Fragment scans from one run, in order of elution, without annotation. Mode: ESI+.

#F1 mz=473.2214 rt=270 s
peak_mz = 117.0099; 129.0101; 147.0208; 147.1168; 159.0210; 165.0312; 210.9926; 215.0843; 225.0678; 229.0028; 287.0238; 305.0345; 361.0983; 387.1456; 417.1611; 473.2234
Intensity = 1.66; 1.21; 13.44; 4.22; 1.80; 5.21; 3.92; 1.19; 1.30; 4.86; 1.05; 6.35; 12.82; 1.17; 100.00; 46.12

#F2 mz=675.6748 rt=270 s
peak_mz = 125.0014; 184.0737; 185.0785; 186.0792; 321.3135; 338.3448; 657.5441; 675.6780
Intensity = 4.02; 100.00; 28.64; 12.78; 3.07; 35.30; 2.20; 14.17

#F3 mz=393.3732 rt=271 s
peak_mz = 57.0712; 67.0564; 71.0869; 72.0840; 81.0667; 100.1131; 100.1179; 109.1021; 113.1330; 121.0237; 137.1405; 149.0239; 150.0266; 151.0305; 167.0342; 167.0460; 168.0380; 169.0423; 223.1212; 263.1579; 266.1837; 267.2732; 272.9432; 279.1599; 280.1631; 281.1620; 281.1762; 310.1809; 393.3738
Intensity = 4.82; 12.85; 7.59; 1.91; 4.05; 2.25; 1.50; 51.46; 1.60; 2.47; 1.76; 100.00; 88.96; 51.71; 10.18; 2.91; 17.99; 12.19; 1.12; 4.87; 1.22; 18.40; 1.24; 3.76; 8.79; 3.77; 3.77; 3.87; 68.02

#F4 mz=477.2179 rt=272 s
peak_mz = 57.0727; 147.0203; 147.1167; 159.0805; 187.1111; 193.0411; 197.1306; 205.0404; 213.1638; 215.1429; 223.0515; 241.0630; 243.1744; 271.2054; 279.1148; 281.1301; 287.0242; 297.1256; 305.0339; 335.1776; 343.0865; 361.0979; 417.1601; 477.2177
Intensity = 2.44; 1.51; 2.51; 3.32; 1.13; 3.12; 1.22; 2.82; 4.58; 13.21; 20.03; 1.71; 4.55; 23.24; 34.38; 1.72; 1.28; 1.91; 19.23; 62.01; 1.67; 45.43; 100.00; 5.95

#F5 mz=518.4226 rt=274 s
peak_mz = 83.0869; 100.1113; 102.0934; 228.9966; 249.0835; 305.1277; 361.0991; 361.1941; 417.1649; 417.2559; 459.2451; 473.2877; 473.3203; 473.4052
Intensity = 4.81; 59.46; 12.31; 1.81; 3.77; 36.76; 4.53; 72.61; 97.10; 89.12; 3.84; 3.89; 100.00; 3.89

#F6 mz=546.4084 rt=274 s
peak_mz = 74.0993; 100.1151; 209.1616; 417.1597; 487.2740; 529.3685; 546.4057
Intensity = 14.81; 2.63; 2.53; 5.36; 7.73; 25.17; 100.00

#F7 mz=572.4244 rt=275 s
peak_mz = 100.1130; 271.2059; 335.1804; 361.1006; 361.1893; 417.1559; 417.2482; 417.2874; 473.2225; 473.3176; 572.4217
Intensity = 10.96; 2.39; 5.32; 5.08; 9.33; 28.37; 8.17; 2.23; 3.16; 21.63; 100.00

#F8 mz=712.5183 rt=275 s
peak_mz = 88.0736; 88.1127; 89.1131; 89.1199; 90.1207; 509.1776; 621.2957; 621.3216; 625.4067; 644.3069; 694.3452; 694.3722; 694.3893; 695.4520; 712.5107
Intensity = 1.12; 17.05; 1.87; 0.75; 0.75; 5.37; 2.64; 8.47; 4.96; 4.03; 3.13; 4.53; 10.15; 1.39; 100.00

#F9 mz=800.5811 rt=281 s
peak_mz = 184.0737; 185.0763; 782.5698; 800.5792
Intensity = 23.60; 1.31; 100.00; 69.04

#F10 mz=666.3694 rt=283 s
peak_mz = 223.0523; 271.2065; 279.1149; 335.1778; 433.1552; 453.1233; 509.1860; 565.2481; 621.3113; 666.3688
Intensity = 1.61; 1.44; 1.97; 2.52; 2.93; 3.12; 12.16; 9.44; 100.00; 78.37

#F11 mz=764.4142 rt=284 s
peak_mz = 102.0919; 143.1200; 143.1540; 144.1044; 144.1179; 144.1576; 184.0693; 271.2026; 279.1160; 282.2798; 335.1778; 383.2747; 453.1263; 509.1909; 565.2444; 579.5397; 617.1638; 617.1873; 621.3142; 623.5079; 644.2881; 644.3141; 663.3175; 703.2933; 704.3062; 722.3052; 723.2321; 729.1172; 746.5296
Intensity = 1.99; 3.37; 100.00; 1.75; 1.55; 27.10; 1.24; 1.42; 2.27; 2.12; 3.42; 2.19; 2.08; 7.57; 8.70; 3.46; 1.27; 2.14; 75.78; 1.64; 2.03; 1.18; 9.88; 1.48; 15.73; 1.03; 2.92; 1.21; 2.49

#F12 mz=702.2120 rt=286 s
peak_mz = 73.0492; 147.0681; 149.0453; 167.0579; 184.0744; 207.0342; 221.0821; 223.0644; 266.9988; 281.0529; 297.0833; 315.0908; 324.9781; 341.0187; 355.0701; 371.1031; 389.1201; 415.0341; 429.0899; 445.1207; 463.1422; 467.3790; 503.0906; 503.1219; 519.1448; 643.2924; 643.3126; 644.2901; 651.1518; 667.1569; 667.1866; 684.5334; 685.1535; 685.2229; 685.2524; 702.2139
Intensity = 1.74; 2.00; 1.54; 0.81; 4.23; 2.82; 0.94; 11.83; 8.25; 16.10; 8.22; 1.87; 0.76; 23.62; 49.12; 46.85; 1.17; 1.00; 29.47; 31.20; 2.71; 0.61; 1.41; 0.63; 3.35; 2.67; 1.69; 12.89; 1.97; 2.35; 7.97; 1.47; 0.55; 1.83; 0.92; 100.00

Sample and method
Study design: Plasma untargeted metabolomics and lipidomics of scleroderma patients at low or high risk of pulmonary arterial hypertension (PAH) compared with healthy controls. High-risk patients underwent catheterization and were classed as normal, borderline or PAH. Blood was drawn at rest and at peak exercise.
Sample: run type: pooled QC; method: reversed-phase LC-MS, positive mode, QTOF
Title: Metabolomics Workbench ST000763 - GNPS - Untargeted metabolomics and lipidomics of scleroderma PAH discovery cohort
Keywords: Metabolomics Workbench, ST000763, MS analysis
